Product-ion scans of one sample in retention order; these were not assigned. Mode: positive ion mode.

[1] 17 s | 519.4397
59.061;14
89.060;7
101.108;12
130.159;7
419.104;10
519.438;100

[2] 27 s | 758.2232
59.049;5
65.076;5
73.047;48
91.058;79
149.045;30
167.056;42
184.074;11
221.086;5
225.043;31
225.063;6
239.095;32
281.050;13
283.031;11
285.011;8
299.062;100
344.977;25
351.760;6
355.069;8
359.028;48
412.486;7
415.042;7
429.089;10
503.107;25

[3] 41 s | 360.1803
62.983;5
80.949;100
82.946;23
90.977;5
96.922;21
98.920;22
122.082;6
164.931;72
186.075;18
186.912;19
187.069;17
196.867;12
199.990;5
224.886;6
239.106;11
244.872;6
246.868;7
269.049;12
301.137;5

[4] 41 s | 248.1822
80.949;3
126.128;22
127.125;13
128.135;20
129.132;25
130.063;1
130.142;29
131.138;25
134.077;1
191.041;1
230.172;1
248.181;100

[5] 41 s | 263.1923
60.066;3
80.949;3
82.946;5
88.059;2
127.125;16
129.132;43
130.142;32
131.139;49
142.948;12
161.041;4
164.930;100
230.170;3
244.896;3
245.182;17
263.192;67

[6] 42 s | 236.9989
59.061;8
62.983;15
80.949;92
82.946;4
83.022;6
96.923;16
98.987;4
100.918;3
103.014;22
105.004;2
131.009;6
132.988;100
135.008;2
147.003;9
152.974;3
156.988;6
158.965;2
176.066;5
177.029;2
179.037;6
236.999;25

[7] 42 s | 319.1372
59.061;1
80.949;32
82.946;40
90.977;3
129.132;1
134.019;1
135.003;31
136.049;5
138.907;1
140.903;2
142.948;3
144.063;3
148.935;1
150.932;3
154.970;5
164.930;31
186.912;1
203.052;4
210.869;3
244.870;1
259.116;6
261.088;1
261.131;12
301.131;1
319.139;100

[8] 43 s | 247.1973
80.949;100
126.128;7
127.125;2
128.135;7
129.131;3
130.141;8
131.138;4
206.876;4
247.197;11

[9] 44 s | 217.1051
59.061;14
80.949;17
90.977;3
217.105;100

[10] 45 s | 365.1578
59.061;2
80.949;72
82.946;13
96.922;6
98.919;3
102.128;1
112.896;5
164.930;2
180.905;3
180.991;5
181.095;9
186.074;6
196.865;4
198.863;3
206.876;8
291.044;2
306.045;6
308.043;2
347.168;2
365.158;100

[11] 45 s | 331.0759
80.949;3
82.946;4
147.053;38
148.057;7
162.077;6
163.080;1
164.930;4
263.147;2
273.034;2
288.981;16
289.983;3
331.076;100

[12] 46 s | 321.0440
80.949;6
82.946;3
135.003;4
164.930;3
184.161;1
185.024;1
186.074;5
187.057;1
193.082;1
263.147;1
279.040;8
280.044;1
321.044;100

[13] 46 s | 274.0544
61.041;2
80.949;22
90.977;1
126.128;13
148.936;1
158.027;1
186.020;2
206.876;2
216.013;1
274.055;100

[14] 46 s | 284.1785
59.061;2
64.978;2
80.949;77
87.027;4
90.977;11
92.017;2
96.922;7
98.920;5
115.022;21
123.042;3
143.016;3
158.965;6
160.043;4
164.931;6
175.042;2
197.079;2
223.107;2
223.142;2
243.111;14
266.051;2
284.179;100

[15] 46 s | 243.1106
59.059;3
59.062;10
80.945;2
80.950;17
85.078;2
87.057;2
106.951;2
113.097;5
145.098;3
161.042;2
176.066;3
182.099;2
185.129;2
186.074;7
187.123;7
203.008;74
203.051;2
211.144;2
221.018;1
228.086;3
243.110;100

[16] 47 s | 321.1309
80.949;1
135.003;2
164.931;1
186.074;3
187.059;1
279.040;10
280.043;4
312.287;1
321.132;100

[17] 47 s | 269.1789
80.949;55
82.946;30
85.012;2
87.027;3
92.017;3
100.076;1
115.022;21
123.042;1
143.017;3
160.043;8
164.930;4
181.083;2
208.873;6
227.101;1
228.085;1
252.036;2
269.179;100

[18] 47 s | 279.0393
57.071;5
59.061;5
80.949;14
82.946;23
90.977;3
149.024;100
150.027;2
164.930;10
210.870;2
221.115;3
279.040;16

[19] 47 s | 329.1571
147.053;100
162.077;14
164.930;2
288.981;37
329.157;3

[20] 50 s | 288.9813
80.949;31
147.053;100
148.057;4
162.077;12
206.876;4
288.982;15

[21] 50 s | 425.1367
80.949;2
425.140;100

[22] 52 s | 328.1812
123.042;2
147.053;100
162.077;19
164.930;2
288.981;50

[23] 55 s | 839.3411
425.136;44
426.141;5
437.194;10
453.168;100
454.170;11

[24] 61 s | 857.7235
70.066;2
88.076;6
102.092;4
256.264;29
274.274;12
318.301;100
319.304;8

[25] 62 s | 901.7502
88.076;3
102.092;3
256.264;29
257.268;2
300.290;2
318.301;100
319.305;7
362.327;22

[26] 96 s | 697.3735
59.061;100
697.373;16

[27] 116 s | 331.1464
59.061;2
104.071;3
119.086;3
131.086;3
147.081;3
220.125;100
221.128;14
223.149;8
225.069;2
234.140;3
235.149;100
236.119;7
236.152;10
237.164;6
251.144;9
299.120;3
331.146;38

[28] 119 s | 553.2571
88.113;45
89.116;2
419.185;6
553.257;100

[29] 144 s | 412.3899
59.061;100

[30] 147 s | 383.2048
59.061;34
88.113;3
103.076;15
383.205;100

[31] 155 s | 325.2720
66.972;2
88.113;2
149.024;9
246.943;2
285.166;2
325.272;100

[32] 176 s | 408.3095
59.061;17
81.019;100
88.113;2
92.091;2
94.027;44
95.035;4
108.043;9
113.009;2
122.058;7
130.160;4
136.073;10
150.089;12
164.105;11
165.110;2
178.120;16
192.136;8
206.152;15
220.168;3
221.175;35
222.180;3
236.162;25
248.163;8
250.178;83
251.181;4
266.173;19
317.107;2
362.305;4

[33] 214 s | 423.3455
57.071;2
59.061;4
88.113;94
92.085;2
119.015;2
149.024;5
192.911;2
423.346;100

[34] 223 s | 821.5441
57.071;52
70.046;3
72.032;3
88.937;3
200.959;3
203.146;4
219.175;100
220.179;4
266.115;4
329.294;4
350.172;59
465.408;3
527.709;4
568.340;23

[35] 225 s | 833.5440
107.050;100
111.889;6
124.850;7
163.112;76
203.145;8
213.091;6
218.169;6
219.175;81
231.175;8
258.121;7
334.174;6
441.197;6
592.266;32

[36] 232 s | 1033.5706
301.143;5
413.267;71
414.270;8
643.293;100
644.294;14

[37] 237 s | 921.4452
301.142;44
302.145;3
643.294;100
644.297;18

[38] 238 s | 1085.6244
92.084;3
299.222;7
321.204;4
327.253;2
465.320;54
466.322;6
643.293;100
644.295;20
684.324;2

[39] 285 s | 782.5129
102.128;18
161.096;3
198.874;3
203.144;8
217.159;18
219.175;100
220.178;3
260.165;41
303.171;9
322.136;2
346.176;18
424.810;2
465.033;2
564.343;9
577.952;3
605.375;3
685.686;3
779.832;3
782.505;4

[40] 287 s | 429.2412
57.071;3
58.066;40
59.061;2
72.966;3
114.048;3
141.085;4
200.170;3
216.033;3
220.094;3
335.084;4
352.397;4
370.405;100
371.407;41

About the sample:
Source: Homo sapiens
Preparation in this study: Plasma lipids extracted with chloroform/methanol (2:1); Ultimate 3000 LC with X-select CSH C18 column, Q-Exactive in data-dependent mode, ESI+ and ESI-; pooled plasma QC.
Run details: material: plasma; method: positive mode (ESI+); extract: chloroform/methanol (2:1)
Study: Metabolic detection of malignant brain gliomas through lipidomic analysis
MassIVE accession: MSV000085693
